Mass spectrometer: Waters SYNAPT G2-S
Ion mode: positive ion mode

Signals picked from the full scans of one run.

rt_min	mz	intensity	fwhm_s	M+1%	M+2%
7.75	148.060	9.6e2	12	-	-
7.75	195.043	9.0e2	5	-	-
7.75	129.054	8.1e2	5	-	-
7.75	247.129	7.3e2	8	-	-
7.75	272.122	5.9e2	12	-	-
7.75	381.079	5.8e2	14	-	-
7.75	467.247	5.8e2	9	-	-
7.75	231.084	5.5e2	7	-	-
7.75	111.044	4.6e2	5	-	-
7.75	257.139	4.6e2	12	-	-
7.75	109.076	4.6e2	21	-	-
7.75	514.534	3.8e2	15	-	-
7.76	231.097	1.8e3	23	-	-
7.76	155.081	1.2e3	20	-	-
7.76	347.155	1.0e3	8	-	-
7.76	288.156	7.0e2	5	-	-
7.76	295.112	4.6e2	16	-	-
7.78	319.161	2.0e3	5	-	-
7.78	384.150	1.9e3	6	-	-
7.78	196.060	1.7e3	21	-	-
7.78	333.166	1.2e3	18	17	-
7.78	455.115	1.1e3	18	-	-
7.78	213.087	9.7e2	20	-	-
7.78	302.133	7.1e2	25	-	-
7.78	246.144	6.6e2	9	-	-
7.78	323.126	6.3e2	9	-	-
7.78	365.142	6.0e2	12	-	-
7.78	272.111	4.7e2	11	-	-
7.78	409.179	3.8e2	7	-	-
7.80	351.175	1.7e3	23	16	-
7.80	252.073	1.6e3	6	-	-
7.80	410.166	1.3e3	8	-	-
7.80	447.091	1.1e3	6	-	-
7.80	192.102	8.9e2	15	-	-
7.80	271.058	7.6e2	6	-	-
7.80	258.096	7.1e2	6	-	-
7.80	295.129	5.5e2	11	-	-
7.80	276.107	5.4e2	8	-	-
7.80	623.123	5.0e2	6	-	-
7.80	280.137	4.4e2	11	-	-
